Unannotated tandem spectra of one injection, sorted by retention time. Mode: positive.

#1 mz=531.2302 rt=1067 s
- Strong (above 50% of base peak): 275.1605 451.3587 282.1224
- Medium (15-50%): 126.0864 271.1706 250.1107 531.2258 529.2043 304.1221 327.1846 118.0898 493.3544 300.1414 388.1468 113.0296 528.1990 437.0088 514.3456

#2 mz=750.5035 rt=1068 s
- Strong (above 50% of base peak): 731.5143 382.1609 748.5490 733.2777 453.3002 454.2979
- Medium (15-50%): 423.2849 748.3078 366.2416 471.3100 109.0221 350.1629 437.2372 453.1734 406.2701 620.1746 126.0376 732.3257

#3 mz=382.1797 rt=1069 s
- Strong (above 50% of base peak): 382.1742 126.0378
- Medium (15-50%): 366.2664 116.0692 281.0968 99.0248
- Weak (below 15%): 98.0059 320.2708 113.0264 336.1482 380.0995 324.1077 365.2340 144.0921 121.0885 380.2444 100.0262 308.1135

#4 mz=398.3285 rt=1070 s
- Strong (above 50% of base peak): 396.2734 296.2226 381.2169 356.2132 380.2798 383.2747
- Medium (15-50%): 327.2289 364.3031 352.1897 340.2465 354.1531 382.2702 383.1002 321.1501 98.0792 372.1435 290.2672 294.2401

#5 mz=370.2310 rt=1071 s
- Strong (above 50% of base peak): 279.2252 105.0781 325.1265 337.2454 339.1663 370.2338 287.0490 120.0796 129.0587 368.1758 110.0526 282.2413 119.0863 355.2590 137.0681 115.0389 116.0430 336.2355

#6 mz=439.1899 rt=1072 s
- Strong (above 50% of base peak): 130.0620 250.1079
- Medium (15-50%): 134.0447 144.0823 182.0509 437.2975 131.0648
- Weak (below 15%): 251.1206 339.0852 423.1837 405.1784 117.0743 325.2361 380.1324 109.0464 386.2285 118.0590 284.1557

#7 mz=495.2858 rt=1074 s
- Strong (above 50% of base peak): 495.2840 493.1999
- Medium (15-50%): 105.0641 433.2685 463.3600 293.1528 479.3430 128.0599 464.1046 117.0653 425.3555 424.2787 476.1789 477.1871 414.3130 413.3103 121.0792 340.1617

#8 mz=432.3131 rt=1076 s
- Strong (above 50% of base peak): 413.3050
- Medium (15-50%): 120.0791 352.2952 414.3032 432.3103 119.0783 105.0700 315.1269 365.2574 430.2351 416.2914 366.2240 306.2744 320.2032 412.3235
- Weak (below 15%): 417.2756 353.2983 346.1324

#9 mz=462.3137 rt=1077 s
- Strong (above 50% of base peak): 428.3108 120.0821 426.3001
- Medium (15-50%): 444.3208 429.3173 105.0320 382.2951 447.3082 102.0915 446.3108 127.0455 273.1262 92.0492 274.1189 351.2396 291.1219 307.1493 430.2921

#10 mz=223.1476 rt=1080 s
- Strong (above 50% of base peak): 108.0778 93.0559 149.0171
- Medium (15-50%): 91.0471 139.0463 153.1045 121.0324 95.0851 97.0573 94.0685 107.0614 103.0534 109.1028 181.0916 132.9485 150.1278 123.0892 96.0429

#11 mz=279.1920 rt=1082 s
- Strong (above 50% of base peak): 277.1308
- Medium (15-50%): 108.0792 115.0502 251.1223 135.1040 102.0433 263.1039 110.0678 61.0664

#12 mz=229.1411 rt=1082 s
- Strong (above 50% of base peak): 128.0605 144.0838 130.0612 117.0586 129.0677 115.0599
- Medium (15-50%): 119.0716 143.0723 91.0513 103.0546 105.0576 116.0485 109.0966 154.0728 95.0503 118.0572 98.0984 114.0886

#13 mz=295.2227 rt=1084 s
- Strong (above 50% of base peak): 105.0654
- Medium (15-50%): 201.0832 268.1021 277.1267 279.0736 213.1862 264.1107 148.0650 293.1661 278.1976 269.1248 275.0729 293.3155

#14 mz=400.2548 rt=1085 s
- Strong (above 50% of base peak): 364.2318
- Medium (15-50%): 382.2516 126.0381 398.3331 340.2452 383.2457 144.0733
- Weak (below 15%): 365.2272 99.0235 105.0652 366.3375 117.0627 384.2203 380.2217 266.2140 354.1701 275.1443 109.1007

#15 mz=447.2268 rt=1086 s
- Strong (above 50% of base peak): 414.2854 130.0672 144.0767 120.0770 117.0653 258.1151 102.0868 321.1878
- Medium (15-50%): 311.1278 430.3440 339.3060 445.2496 332.1297 297.1213 106.0687 259.1637 288.1095 355.2176

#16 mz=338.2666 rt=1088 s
- Strong (above 50% of base peak): 320.1442 309.2081
- Medium (15-50%): 321.1591 280.1446 261.1488 277.1011 307.1748 263.1173 152.0643 297.2039 107.0853 262.1370 295.0842 120.0332 310.2291 108.0715 109.1029 97.0891

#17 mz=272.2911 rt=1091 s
- Strong (above 50% of base peak): 272.2926
- Medium (15-50%): 107.0881 95.0822 116.0523 111.1190
- Weak (below 15%): 109.0958 91.0536 105.0674 270.0562 115.0690 123.1204 129.0744 141.0980 144.0791 135.1151 121.0955 155.0790 117.9744

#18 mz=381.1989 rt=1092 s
- Strong (above 50% of base peak): 379.3021
- Medium (15-50%): 105.0629 268.1257 379.1638 364.2939 365.2288 110.0553 361.2652 96.0899 295.2834 327.1455 108.0640 144.0720 95.0831 133.0448 367.2429 122.0706 264.1005

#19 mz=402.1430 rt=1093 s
- Strong (above 50% of base peak): 356.1478
- Medium (15-50%): 313.1188 126.0345 357.1327 269.2031 382.3080 273.0832 298.0913 327.1481 95.0797 282.1145 291.1401 324.2720 121.0648 120.0804 118.0678 270.0643 259.0681

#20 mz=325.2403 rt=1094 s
- Strong (above 50% of base peak): 123.0785 264.1461 95.0799 323.2265 108.0365 105.0372
- Medium (15-50%): 109.0977 305.2406 96.0743 278.1381 265.1477 293.2024 106.9966 110.0623 112.0727 142.0623 244.1278 148.0625

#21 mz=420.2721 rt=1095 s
- Strong (above 50% of base peak): 287.0390 120.0722 308.1437 356.2519 318.2139 404.1840 355.2319 307.1151
- Medium (15-50%): 418.1921 396.9819 276.1572 130.0643 305.0472 402.2589 356.1443 118.0726 384.2360 270.0488

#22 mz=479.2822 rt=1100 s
- Strong (above 50% of base peak): 251.1379
- Medium (15-50%): 292.1661
- Weak (below 15%): 252.1387

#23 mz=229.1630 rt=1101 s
- Strong (above 50% of base peak): 145.0998
- Medium (15-50%): 100.0720 146.0839 128.0691 103.0695
- Weak (below 15%): 117.0582 127.0849 101.0768 144.0702

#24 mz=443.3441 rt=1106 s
- Strong (above 50% of base peak): 425.3376
- Medium (15-50%): 407.3255 426.3408 112.0726 313.1355 441.2305 365.3119 314.1360
- Weak (below 15%): 366.2895 315.1426 310.1649 314.2263 373.1498 312.1121 364.3068 114.0843 311.0973 269.0953

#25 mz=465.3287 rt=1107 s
- Strong (above 50% of base peak): 465.3252
- Weak (below 15%): 120.0795 463.2693 448.3146 334.1161 393.2873 398.1295 261.9856 449.1716 395.1822 417.1466 99.0163 112.0488 364.0606 412.2759 351.1836 275.1079 287.0930

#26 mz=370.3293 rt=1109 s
- Strong (above 50% of base peak): 141.1105 101.0560 368.2113 98.9799 328.2804 130.0573 355.2772 113.0259
- Medium (15-50%): 144.0787 309.0388 353.2682 108.0854 114.0349 117.0692 298.2166 312.0568 339.1960 352.0948

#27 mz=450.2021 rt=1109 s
- Strong (above 50% of base peak): 381.2766
- Medium (15-50%): 105.0627 133.0878 291.1959 431.2134 120.0825 108.0334 295.2622 448.1721 309.0788 304.1699 280.1467 250.1162
- Weak (below 15%): 125.0668 329.9827 134.0344 423.1333 124.0940

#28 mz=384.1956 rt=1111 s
- Strong (above 50% of base peak): 126.0336
- Medium (15-50%): 283.1051 105.0736 99.0283 382.3270 326.2048 284.1104 342.2958 127.0386
- Weak (below 15%): 303.0090 305.0108 322.0345 341.2561 317.1848 131.0810 343.3459 356.1608 109.1038

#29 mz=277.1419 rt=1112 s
- Strong (above 50% of base peak): 115.0630 117.0695 105.0664 113.0351 213.0992 118.0572
- Medium (15-50%): 262.1687 274.0428 139.9926 262.0784
- Weak (below 15%): 221.8767

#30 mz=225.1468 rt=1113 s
- Strong (above 50% of base peak): 115.0551 143.0753 117.0733 114.0941 145.0820
- Medium (15-50%): 112.1090 133.9652 96.0770 94.0588 91.0454 127.0650 95.0648 79.0641 213.2065
- Weak (below 15%): 115.9938

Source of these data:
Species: Bacillus
Acquired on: micrOTOF-Q II
Medium: A1 liquid medium
Extract: ethyl acetate
Setting: marine, Antarctica
Material: bacterial culture extract
Insecticidal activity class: C
Method: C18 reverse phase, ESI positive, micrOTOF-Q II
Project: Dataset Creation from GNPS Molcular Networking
